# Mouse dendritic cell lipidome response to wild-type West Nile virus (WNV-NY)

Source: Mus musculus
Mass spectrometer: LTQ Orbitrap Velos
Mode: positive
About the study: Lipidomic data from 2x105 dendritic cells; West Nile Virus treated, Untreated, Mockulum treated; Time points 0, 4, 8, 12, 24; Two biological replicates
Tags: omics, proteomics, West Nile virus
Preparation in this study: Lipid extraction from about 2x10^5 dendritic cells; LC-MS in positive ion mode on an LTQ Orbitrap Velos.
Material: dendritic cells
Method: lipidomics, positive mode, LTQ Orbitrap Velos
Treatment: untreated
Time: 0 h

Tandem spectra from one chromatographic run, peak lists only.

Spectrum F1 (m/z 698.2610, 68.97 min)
147.0667 26
149.0462 661
167.0570 285
207.0338 52
209.0130 27
221.0863 999
225.0448 936
227.0237 35
239.0970 779
281.0536 275
285.0129 30
295.1058 432
299.0643 619
311.2972 110
312.3007 104
313.1166 92
355.0731 134
359.0310 39
369.1253 202

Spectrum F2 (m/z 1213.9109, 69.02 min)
371.2661 283
535.6796 421
593.7444 617
651.4368 332
689.8265 366
763.6127 390
794.7754 276
798.6857 251
830.8145 414
854.0742 363
879.0079 248
924.4666 273
941.8044 278
983.1294 304
1061.9557 250
1148.8032 249
1157.0509 747
1164.0775 246
1177.1796 365
1179.1024 245
1195.3024 279
1196.6670 999

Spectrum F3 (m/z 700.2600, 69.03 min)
105.0011 173
149.0459 770
167.0566 348
221.0858 999
222.0861 227
223.0825 254
225.0447 965
226.0442 232
227.0407 281
239.0967 756
240.0972 268
241.0934 281
281.0530 252
283.0501 130
295.1054 314
296.1053 147
297.1032 183
299.0641 330
300.0638 205
301.0612 344
369.1248 173
371.1219 144

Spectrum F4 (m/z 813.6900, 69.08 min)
184.0297 999
185.0505 21
652.7064 21
783.4735 24
795.7200 315
796.6793 33

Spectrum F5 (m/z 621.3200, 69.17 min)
159.0818 21
193.0426 18
213.1652 24
215.1446 73
223.0535 55
241.1972 16
243.1761 24
271.2077 164
279.1166 150
309.3288 61
310.3125 166
327.3394 231
335.1795 171
337.3600 44
338.3442 90
355.3708 103
377.0943 10
433.1575 96
453.1263 87
509.1891 347
565.2520 97
621.3148 999

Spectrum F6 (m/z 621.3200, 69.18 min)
215.1267 42
241.2085 74
271.1974 148
279.0811 59
309.3253 231
310.3029 76
327.3222 124
335.1842 193
337.3933 145
338.3395 40
355.4097 55
433.1714 117
453.1494 45
509.2250 418
565.2797 999
603.7444 37

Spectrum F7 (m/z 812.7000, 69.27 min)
184.0135 286
184.9425 24
525.4686 67
539.5706 30
553.5970 39
581.6853 48
609.5181 36
623.7247 31
627.6215 35
632.6445 195
637.5587 33
650.7812 53
651.6732 32
665.6896 31
679.6294 46
749.7327 39
753.7484 38
761.5928 28
777.8455 67
793.8165 48
794.7312 999
795.6788 138

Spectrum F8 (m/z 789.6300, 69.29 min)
183.9992 999
184.9712 117
771.7429 30

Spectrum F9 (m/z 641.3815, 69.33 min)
194.9804 550
199.2274 59
255.2345 69
269.3087 51
283.2404 197
284.3006 87
311.2210 144
340.0557 165
341.3938 75
342.4141 68
389.3103 55
424.4799 79
438.5269 52
466.5703 62
508.5828 63
578.6924 67
583.5096 89
585.0912 112
606.6484 135
622.6708 355
623.6942 999
624.6747 483

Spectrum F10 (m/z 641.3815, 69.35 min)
195.0245 697
255.2867 101
269.3298 85
283.2470 341
339.3163 84
340.3486 124
341.3798 88
368.3130 97
385.4055 114
423.7759 111
438.2774 86
452.4698 160
466.7934 129
480.5469 265
487.4410 118
583.4296 218
584.4171 82
585.4670 168
606.6526 167
622.7266 410
623.6538 999
624.5559 790

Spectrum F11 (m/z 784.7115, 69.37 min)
184.0232 294
329.2773 77
364.3983 40
390.2796 999
391.2706 46
395.3732 355
399.2247 55
421.4006 40
423.4666 136
483.5067 43
621.7773 47
643.6531 45
665.8121 54
679.6616 37
707.7609 92
721.8024 55
724.9474 44
725.7872 163
749.7439 41
766.7334 290
767.6156 262
784.7122 306

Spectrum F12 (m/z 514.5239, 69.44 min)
129.1409 70
193.0508 65
229.1570 83
290.3220 64
293.3562 62
305.2532 76
324.3565 68
325.2244 78
357.3138 61
361.2829 68
375.3163 126
386.3389 85
388.3918 146
402.2106 101
437.1751 202
442.3608 136
454.8376 84
456.3338 82
458.3887 154
479.3016 183
496.3886 999
497.3278 869

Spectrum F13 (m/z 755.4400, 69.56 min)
139.1324 31
259.2422 27
340.0349 186
341.0856 52
342.0907 195
363.3708 364
364.2654 29
379.3198 999
380.3780 363
381.4632 815
453.4020 34
496.6506 26
538.4128 25
579.6151 26
614.6547 76
695.5806 32
698.5298 26
699.5586 41
725.5532 45
737.0105 142
737.7947 313
738.4226 829

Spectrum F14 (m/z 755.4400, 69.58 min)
230.9280 31
235.1731 34
340.0137 100
341.0554 39
341.9743 166
361.3961 416
362.4109 213
363.3775 267
364.2089 41
378.3903 43
379.3890 999
380.4022 646
381.3686 842
393.2407 34
481.5433 34
485.5617 30
561.5454 55
580.6008 49
614.6786 88
699.7200 30
736.9551 193
738.3027 999

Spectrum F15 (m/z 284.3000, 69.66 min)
112.1042 24
127.0593 22
144.0901 22
149.1528 25
150.1797 28
153.1204 21
158.1985 176
167.1648 22
169.9624 38
171.0038 26
179.1852 22
186.1861 45
192.2192 22
193.1628 28
212.2502 31
223.0701 21
247.2072 88
248.2431 155
249.2502 554
256.1781 197
266.2113 308
267.2523 999

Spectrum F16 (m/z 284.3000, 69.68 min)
115.1472 25
123.1098 28
125.1209 29
136.1717 26
142.1182 28
150.1391 27
158.1219 195
170.1780 37
172.1170 50
178.1312 46
186.1465 30
192.2104 28
200.1692 24
214.2061 37
226.0998 25
227.2391 30
248.2453 173
249.2320 520
256.2328 164
266.2350 283
267.2568 999
268.0602 26

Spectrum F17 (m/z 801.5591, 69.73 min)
125.0005 27
184.0747 999
185.0783 122
186.0782 20
195.0377 58
219.1767 30

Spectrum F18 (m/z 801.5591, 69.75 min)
184.0014 97
185.0853 22
203.1862 51
219.1341 999
219.9466 23
517.5167 20
560.1627 44
607.6982 25
660.7632 29
728.4917 67
745.4547 58
758.4379 20
766.6270 29
782.9402 56
783.9946 234
784.6677 262

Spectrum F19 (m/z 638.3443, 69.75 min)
283.2647 60
311.2971 57
337.0251 63
338.0286 36
393.0895 111
394.0925 99
469.1238 21
470.1226 32
525.1837 102
526.1870 312
581.2455 145
582.2501 999

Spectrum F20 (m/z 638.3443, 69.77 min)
283.2591 22
526.2311 43
581.4083 167
582.2858 999
583.2241 48
619.4992 33
620.8135 54
621.4531 146

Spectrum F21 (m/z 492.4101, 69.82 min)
282.3286 29
447.3275 999
474.4392 49

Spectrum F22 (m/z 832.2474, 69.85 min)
149.0461 326
167.0569 135
184.0750 51
221.0862 345
225.0447 208
239.0970 261
281.0536 245
285.0123 221
295.1057 25
299.0643 525
341.0207 113
344.9792 103
355.0729 999
359.0312 292
373.0826 24
400.9879 69
415.0404 235
418.9983 67
429.0921 78
489.0573 27

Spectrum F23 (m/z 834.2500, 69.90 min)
149.0461 630
167.0568 285
184.0747 172
221.0860 546
222.0869 126
225.0446 336
239.0968 453
281.0536 318
283.0508 125
285.0120 337
299.0642 764
300.0645 247
301.0615 267
355.0728 999
356.0738 506
357.0705 679
359.0311 337
360.0313 167
361.0292 210
415.0395 186
416.0414 152
417.0384 206

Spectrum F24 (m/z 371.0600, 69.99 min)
116.9690 126
159.0163 31
192.8993 20
195.0377 999
268.9520 77
310.9993 105
329.0099 135
353.0468 47
371.0573 79

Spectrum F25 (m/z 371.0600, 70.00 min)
129.0877 27
147.1061 26
195.0239 238
237.1753 28
241.1827 20
259.1481 68
268.9361 41
295.0504 102
299.2171 31
310.9963 83
329.0233 999
353.0368 215
355.0496 64

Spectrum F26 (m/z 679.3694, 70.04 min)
149.0949 57
239.2281 64
269.2153 70
325.3195 71
341.3575 79
394.4482 56
422.8329 56
436.4474 50
437.5256 85
441.2108 75
483.4504 58
485.3882 49
493.6869 61
507.5705 999
603.6396 47
607.6606 159
619.4714 64
621.5537 158
623.5504 102
633.4571 48
661.4589 742
662.4429 298

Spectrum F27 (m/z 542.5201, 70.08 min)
101.0609 171
117.1009 183
150.0698 174
179.1551 195
227.1454 207
229.1585 233
243.0182 283
244.1717 999
244.2741 223
255.1408 272
271.0499 249
290.1778 962
335.1707 201
374.8554 294
514.4675 444
516.8263 169

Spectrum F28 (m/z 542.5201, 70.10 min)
115.0404 104
129.1152 65
216.1015 48
229.2197 63
244.2503 98
255.2088 54
272.1517 36
290.2755 67
389.4561 45
416.3730 60
451.4846 816
452.8177 35
465.4736 999
469.4099 83
479.7104 35
486.3168 54
506.5259 54
507.3782 197
514.5040 57
524.5229 329
525.4670 811
526.4984 52

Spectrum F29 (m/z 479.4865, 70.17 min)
389.4633 43
405.4656 185
407.4477 79
425.4721 999
461.5435 61

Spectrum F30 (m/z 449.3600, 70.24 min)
85.1035 306
86.1168 214
100.1091 189
141.0836 835
142.1736 562
143.1388 151
149.0479 74
149.9756 63
289.1292 406
290.1259 998
291.1154 999
307.1370 81
308.1929 325
309.1894 294
361.2330 71
377.1914 112
389.1391 109
393.3162 76
395.3955 64
430.6900 211
431.3852 623
432.2993 124

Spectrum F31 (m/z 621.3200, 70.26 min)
159.0816 20
193.0428 17
213.1657 28
215.1447 71
223.0537 57
243.1762 26
271.2079 158
279.1166 156
309.3291 64
310.3128 146
327.3395 151
335.1798 175
337.3606 71
338.3446 150
355.3712 148
366.3769 19
383.4032 15
433.1577 97
453.1265 85
509.1893 338
565.2524 100
621.3152 999

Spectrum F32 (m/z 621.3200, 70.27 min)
215.1295 40
241.1736 83
243.2111 21
271.2237 140
279.1281 58
281.2890 23
309.3497 204
310.3463 39
327.3613 55
335.2062 185
337.4161 215
338.3776 48
355.3639 83
365.4222 26
433.2192 119
453.1243 42
509.2373 405
565.2928 999
603.6543 61

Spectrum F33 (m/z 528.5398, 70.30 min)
262.3299 71
267.1534 75
306.2801 76
331.7024 84
388.4330 78
390.4346 76
417.3878 245
430.3097 96
451.4184 393
455.0525 77
456.5154 70
466.5105 71
468.4820 99
469.3039 103
473.5276 187
475.5459 72
483.1728 136
492.5109 114
493.4776 117
510.5158 582
511.5333 999
512.6178 132

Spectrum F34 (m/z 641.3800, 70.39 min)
195.0329 904
228.2032 77
267.1496 150
283.2973 102
379.3787 131
385.3971 72
389.3512 326
424.4174 71
435.2965 109
452.5375 123
494.5836 108
508.8127 120
543.6912 79
550.5691 81
557.5621 90
581.6211 76
583.5037 113
585.4250 278
590.6783 71
622.6353 428
623.6709 999
624.5582 809

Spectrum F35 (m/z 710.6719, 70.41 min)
241.2206 126
255.2136 170
269.1525 124
283.2369 177
297.2733 106
311.3231 190
325.2820 171
339.3416 154
381.3288 100
409.4566 167
423.3858 216
437.4053 310
451.3919 194
465.5025 373
479.5023 198
493.5097 442
507.4724 176
521.4366 287
535.8174 101
692.6635 699
693.6157 999
710.6649 574

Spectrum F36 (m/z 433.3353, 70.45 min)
85.0843 451
99.0750 176
127.1249 578
135.0990 34
141.1527 756
148.9556 210
209.0466 74
210.9341 53
271.1603 35
275.0869 926
279.1092 52
289.1694 999
293.2846 219
307.1582 229
320.9426 470
321.9327 40
323.0376 201
377.1734 300
398.4322 55
415.3717 421
416.3560 114
424.9904 95

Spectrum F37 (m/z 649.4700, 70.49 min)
347.2269 59
348.2090 51
385.2919 70
386.2987 100
441.3791 496
442.3470 999
443.3346 166
536.4128 29
591.5925 48
592.4990 367
593.4731 105

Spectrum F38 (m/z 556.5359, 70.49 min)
302.1240 83
377.9758 75
383.8007 82
389.8635 82
500.2487 273
538.5336 133
556.5404 999

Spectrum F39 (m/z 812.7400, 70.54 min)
184.0296 902
390.4782 203
399.3033 204
437.2913 237
451.4721 407
465.5230 199
525.3255 408
539.6642 306
649.6851 675
693.6498 277
707.7527 266
735.8140 284
749.6393 264
753.6385 242
754.4479 479
755.4351 393
761.7834 247
763.6405 227
777.5647 392
794.1931 234
794.8992 570
795.7880 999

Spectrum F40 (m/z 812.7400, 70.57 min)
184.0454 820
399.3706 229
423.4858 281
451.4907 316
465.4767 150
523.4651 197
525.3942 334
539.5930 154
567.6577 131
649.6801 464
679.7601 211
707.7512 174
735.8622 227
749.8853 146
753.6871 151
754.7047 294
755.5393 206
761.6974 173
763.6008 125
777.7714 380
794.8654 732
795.7258 999

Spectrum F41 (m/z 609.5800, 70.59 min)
221.1005 56
267.2095 48
268.3118 50
281.0666 52
355.0513 999
356.0035 20
371.1170 59
537.5081 44
551.5419 37
553.4399 26
573.6225 50
577.2837 49
591.6092 141
592.5292 108
593.4602 24

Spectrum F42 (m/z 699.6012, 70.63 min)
269.2216 46
357.2304 450
375.2376 151
385.2555 36
411.3118 26
429.2648 999
447.2101 26
680.5789 28
681.6263 516

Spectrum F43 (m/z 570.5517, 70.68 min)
99.0763 673
109.1019 999
111.1268 814
123.1158 900
174.7989 763
220.2392 835
225.2291 803
258.9101 972
287.9789 926
384.9301 815
479.8206 866

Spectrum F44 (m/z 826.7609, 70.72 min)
184.0898 147
413.4334 325
437.5359 182
441.3930 582
451.5417 723
465.4983 127
479.4825 383
487.3047 309
552.7217 249
553.6302 157
575.4633 252
665.6215 175
679.7272 286
685.7939 192
693.7935 179
707.7661 223
721.7830 386
749.8029 420
763.8798 385
791.6732 913
808.8628 573
809.7561 999

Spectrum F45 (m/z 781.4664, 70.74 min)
339.9727 183
389.3974 417
407.4005 999
763.0300 59
763.8418 78
764.4866 194

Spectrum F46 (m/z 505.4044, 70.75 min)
95.0867 583
97.1016 444
108.0453 999
109.1019 568
123.1179 336
138.0355 263
147.9505 364
162.0655 286
164.0259 260
204.2039 305
233.1955 322
321.9445 260
459.6526 332

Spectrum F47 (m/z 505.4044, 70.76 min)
237.2610 37
253.2737 36
281.0915 57
321.2386 53
340.1911 32
361.3875 71
363.3920 45
367.4202 32
415.4838 33
417.2566 76
427.3878 34
433.4425 63
442.3622 37
451.5139 50
459.5167 41
463.4170 57
464.3163 58
469.7768 73
478.3376 31
487.4284 999
488.3532 451
489.3076 69

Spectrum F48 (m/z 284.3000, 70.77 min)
99.0750 23
127.1616 23
156.1842 23
157.1599 30
158.2079 186
165.2011 32
172.2188 36
185.1648 22
186.1432 43
212.2341 21
214.2081 39
224.1471 35
227.1941 40
228.2549 29
242.2122 29
247.2798 60
248.2752 213
249.2494 632
250.0799 27
266.2756 413
267.2668 999

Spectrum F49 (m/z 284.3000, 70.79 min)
88.1103 29
116.1348 47
125.1146 37
127.1694 29
136.1668 42
137.0722 33
142.1656 37
144.0708 29
150.1810 37
158.0872 187
178.1500 44
199.1791 42
210.2410 29
214.2642 59
224.1730 35
247.2497 85
248.2761 173
249.1891 452
250.1304 29
256.2539 167
266.1533 413
267.2489 999

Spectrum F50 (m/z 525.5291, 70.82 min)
94.9761 198
107.0725 175
152.0285 180
239.0499 281
268.7602 195
316.3365 181
321.9513 196
469.1199 999
470.1223 218
497.6857 233
515.3221 253

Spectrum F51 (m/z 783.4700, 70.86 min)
184.0014 62
195.0006 24
265.2669 28
277.3035 30
305.3625 26
319.3344 41
340.0946 160
341.0740 104
341.9919 157
389.3953 510
390.4107 224
407.4067 999
408.4493 508
409.4066 902
510.4741 34
589.5328 29
723.4279 113
724.4846 51
725.5944 30
764.5769 126
765.6509 342
766.3909 473

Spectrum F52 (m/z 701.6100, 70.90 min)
269.2975 53
270.3092 36
357.2623 167
358.3047 295
359.2993 394
375.2801 49
376.3277 79
377.2993 117
387.3322 36
429.3570 248
430.3288 644
431.3138 999
432.1533 21
682.9653 138
683.6553 762
684.5335 25

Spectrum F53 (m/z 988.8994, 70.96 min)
256.2478 21
310.8384 17
343.0679 15
465.9957 18
511.2304 17
569.8663 18
571.5750 25
577.6924 17
593.4443 19
733.6996 18
760.6172 17
823.8812 18
855.8801 24
893.6113 35
907.5200 26
928.9854 19
930.8737 30
932.5588 15
953.7689 57
970.9285 58
971.8834 106
988.9135 999

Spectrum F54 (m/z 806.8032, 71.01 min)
370.2255 219
371.1005 209
390.3819 124
417.5139 98
479.4996 82
480.6945 80
507.4840 104
509.4063 86
521.4645 103
535.5832 305
549.7230 130
561.5392 93
588.3705 363
589.4215 95
664.6456 75
665.6619 80
746.8943 75
750.4094 99
770.7687 81
771.7429 383
788.7147 715
789.7996 999

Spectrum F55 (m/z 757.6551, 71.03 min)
195.0155 99
221.0380 83
280.9774 999
295.1732 48
299.0465 43
341.1370 116
355.1601 237
390.3938 45
415.0478 112
429.1950 532
502.0050 41
503.1154 615
505.3324 155
547.4899 71
683.8462 46
685.7656 53
697.7623 100
699.6324 153
721.8441 101
739.0737 139
739.8571 493
740.8848 248

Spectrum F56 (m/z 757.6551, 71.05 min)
195.0428 157
221.1474 101
223.1279 61
281.1006 999
299.1617 50
330.3197 64
341.0015 110
355.1771 159
407.0817 78
415.1102 128
429.1486 550
433.2350 53
503.1117 924
505.3531 308
512.2651 66
588.6187 60
653.5598 48
699.6982 190
730.6475 54
739.0896 150
739.7784 730
740.8049 103

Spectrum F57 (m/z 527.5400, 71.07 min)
279.3171 33
283.1097 26
361.8666 20
383.3696 30
401.3838 22
453.8578 30
455.4579 142
457.4972 30
467.3450 28
468.1977 22
469.2780 32
470.3096 44
491.4465 30
492.5447 25
508.9227 39
509.5529 999
510.5122 207
519.1596 49
525.9218 28

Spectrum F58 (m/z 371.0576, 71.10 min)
129.0009 23
161.0750 21
195.0536 244
203.1041 26
259.2438 68
269.0080 35
295.0378 116
311.0862 73
329.0408 999
353.0342 205
355.1756 77

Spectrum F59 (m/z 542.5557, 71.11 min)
291.2672 129
371.3839 72
384.7070 80
396.3034 48
401.9796 70
416.5108 44
425.4846 43
437.5138 40
451.3844 48
483.4220 69
484.3674 49
487.4724 43
495.3438 62
497.5717 51
501.5422 56
506.3479 137
507.4511 346
508.5801 40
524.4515 400
525.4708 999
526.2878 47
533.2518 74

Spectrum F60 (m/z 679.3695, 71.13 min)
255.1231 84
271.2659 50
282.3195 61
294.7060 59
319.3979 59
328.3177 82
382.2782 64
396.4659 55
409.3542 82
440.5020 67
451.7225 94
455.4765 53
479.6858 79
551.5653 61
555.6199 51
607.3608 104
619.7597 68
623.4393 60
643.5568 90
660.7498 333
661.5556 999
662.5063 660

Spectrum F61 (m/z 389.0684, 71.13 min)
95.0867 999
95.1000 380
98.9108 466
109.1018 493
123.1179 675
216.7584 429
243.8930 539
274.3433 437

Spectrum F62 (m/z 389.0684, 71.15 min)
123.0516 34
125.1624 34
136.9919 46
151.0703 55
177.0904 36
195.0881 42
235.9259 29
242.2418 32
259.0570 53
271.1786 31
292.2291 45
329.0482 82
330.2477 43
332.1448 33
333.2213 105
343.3863 34
347.2431 32
353.3260 30
360.2950 53
371.1536 999
372.1782 330
381.2221 32

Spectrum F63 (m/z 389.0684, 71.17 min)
177.1379 32
184.1400 55
195.0924 38
207.1178 43
225.2487 40
262.2814 36
277.2307 49
291.3269 32
300.2378 47
301.3719 40
305.2697 56
307.1731 55
315.3183 77
328.2075 51
330.1442 83
333.2542 78
343.3427 42
346.3860 43
354.3919 85
361.2243 123
371.2112 999
372.1981 434
